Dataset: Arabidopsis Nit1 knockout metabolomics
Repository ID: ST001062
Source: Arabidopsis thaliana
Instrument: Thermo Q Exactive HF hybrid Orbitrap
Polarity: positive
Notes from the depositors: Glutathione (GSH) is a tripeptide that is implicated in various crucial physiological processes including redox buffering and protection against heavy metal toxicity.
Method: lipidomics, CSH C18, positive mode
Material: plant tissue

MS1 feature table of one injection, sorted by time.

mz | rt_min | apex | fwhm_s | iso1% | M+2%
626.573 | 5.42 | 6.6e5 | 5 | 38 | -
784.548 | 5.43 | 5.4e6 | 4 | 55 | 13
216.095 | 5.43 | 9.0e5 | 17 | - | -
772.078 | 5.43 | 6.8e5 | 2 | - | -
184.074 | 5.44 | 8.7e5 | 3 | - | -
311.258 | 5.44 | 5.0e6 | 3 | 23 | 6
190.149 | 5.44 | 4.1e6 | 3 | 12 | -
190.394 | 5.44 | 3.0e6 | 3 | - | -
814.642 | 5.44 | 2.1e6 | 7 | 45 | -
190.399 | 5.44 | 1.9e6 | 3 | - | -
489.394 | 5.44 | 8.0e5 | 4 | 34 | -
190.644 | 5.44 | 7.0e5 | 3 | - | -
593.515 | 5.45 | 4.5e6 | 3 | 39 | 19
577.520 | 5.45 | 2.5e6 | 3 | 38 | -
193.145 | 5.45 | 1.3e6 | 3 | - | -
755.568 | 5.45 | 9.0e5 | 3 | - | -
193.151 | 5.45 | 8.4e5 | 3 | - | -
193.396 | 5.45 | 6.4e5 | 3 | - | -
610.541 | 5.45 | 5.3e5 | 2 | - | -
304.209 | 5.46 | 5.8e5 | 3 | - | -
337.274 | 5.46 | 4.2e6 | 4 | 23 | -
773.531 | 5.46 | 1.2e6 | 6 | - | -
263.237 | 5.46 | 7.0e5 | 3 | - | -
411.363 | 5.46 | 5.3e5 | 2 | - | -
800.623 | 5.48 | 4.6e6 | 7 | 49 | 13
756.554 | 5.48 | 1.8e6 | 4 | 56 | -
793.523 | 5.48 | 8.5e5 | 4 | 57 | -
512.483 | 5.49 | 2.1e6 | 4 | - | -
214.080 | 5.49 | 1.2e6 | 15 | - | -
214.106 | 5.49 | 5.7e5 | 7 | - | -
808.584 | 5.50 | 2.4e6 | 3 | 47 | -
1194.819 | 5.51 | 4.6e6 | 3 | 72 | 31
556.531 | 5.51 | 3.8e6 | 3 | 36 | 8
513.487 | 5.51 | 8.5e5 | 3 | 13 | -
281.165 | 5.51 | 7.8e5 | 9 | - | -
680.599 | 5.51 | 7.5e5 | 3 | 53 | -
325.221 | 5.51 | 7.4e5 | 7 | - | -
864.269 | 5.51 | 6.3e5 | 3 | 54 | 66
209.081 | 5.51 | 6.1e5 | 5 | - | -
814.603 | 5.51 | 6.0e5 | 3 | 60 | -
854.591 | 5.51 | 5.8e5 | 3 | - | -
885.554 | 5.51 | 2.7e6 | 5 | - | -
131.163 | 5.51 | 1.5e6 | 11 | - | -
366.264 | 5.51 | 1.5e6 | 24 | 27 | -
436.343 | 5.51 | 8.2e5 | 6 | 30 | -
350.255 | 5.51 | 6.7e5 | 7 | 14 | -
601.519 | 5.52 | 8.5e5 | 3 | 46 | -
692.523 | 5.52 | 7.8e5 | 5 | - | -
619.530 | 5.53 | 1.5e6 | 3 | 39 | -
826.641 | 5.53 | 1.2e6 | 3 | 51 | 20
226.877 | 5.53 | 7.5e5 | 4 | 35 | -
906.516 | 5.54 | 1.1e6 | 3 | - | -
227.127 | 5.54 | 5.5e5 | 4 | - | -
911.530 | 5.55 | 3.0e6 | 4 | 22 | -
929.505 | 5.55 | 2.3e6 | 4 | 75 | 44
552.433 | 5.55 | 2.2e6 | 5 | 53 | -
886.557 | 5.55 | 1.8e6 | 5 | - | -
840.657 | 5.55 | 1.4e6 | 3 | 30 | 21
810.625 | 5.55 | 8.7e5 | 2 | 59 | -
629.225 | 5.55 | 7.0e5 | 3 | 50 | -
478.390 | 5.55 | 6.7e5 | 6 | 29 | -
563.468 | 5.55 | 6.4e5 | 3 | 55 | -
809.085 | 5.58 | 1.5e6 | 4 | - | -
824.557 | 5.58 | 5.9e5 | 4 | - | -
797.592 | 5.58 | 2.1e6 | 4 | 84 | -
214.102 | 5.58 | 9.3e5 | 3 | - | -
780.552 | 5.58 | 6.5e5 | 3 | - | -
490.426 | 5.58 | 6.3e5 | 4 | - | -
1190.892 | 5.58 | 5.7e5 | 3 | 113 | -
196.653 | 5.59 | 4.8e6 | 3 | 14 | -
196.898 | 5.59 | 3.6e6 | 3 | - | -
196.903 | 5.59 | 2.3e6 | 3 | - | -
341.306 | 5.59 | 7.8e5 | 4 | - | -
787.007 | 5.59 | 6.4e5 | 4 | - | -
830.638 | 5.59 | 5.7e5 | 3 | - | -
184.074 | 5.60 | 1.1e6 | 3 | - | -
760.318 | 5.60 | 6.0e5 | 2 | - | -
902.649 | 5.62 | 2.5e6 | 3 | 51 | 18
838.559 | 5.62 | 6.6e5 | 6 | - | -
740.520 | 5.63 | 1.4e6 | 3 | 53 | -
834.221 | 5.63 | 8.8e5 | 5 | 71 | 63
868.645 | 5.63 | 6.2e5 | 4 | 50 | -
834.600 | 5.64 | 1.2e6 | 4 | 51 | -
998.289 | 5.64 | 1.1e6 | 3 | 78 | 83
765.550 | 5.64 | 5.1e5 | 3 | - | -
131.163 | 5.65 | 1.5e6 | 10 | - | -
610.185 | 5.66 | 1.3e6 | 4 | 51 | 49
826.640 | 5.66 | 8.4e5 | 3 | 46 | 8
800.657 | 5.66 | 4.3e6 | 4 | 65 | 19
805.612 | 5.66 | 1.2e6 | 4 | 60 | 19
619.530 | 5.66 | 1.2e6 | 4 | 39 | 15
414.374 | 5.66 | 1.1e6 | 4 | 31 | -
828.688 | 5.66 | 7.4e5 | 4 | 66 | 26
611.556 | 5.67 | 2.7e6 | 5 | 50 | 11
692.637 | 5.67 | 9.1e5 | 3 | 45 | 16
629.567 | 5.68 | 1.9e6 | 4 | 58 | 18
669.559 | 5.68 | 1.3e6 | 4 | 50 | -
664.604 | 5.68 | 1.2e6 | 4 | 58 | -
656.583 | 5.68 | 6.8e5 | 4 | 35 | -
900.670 | 5.68 | 5.1e5 | 4 | 53 | -
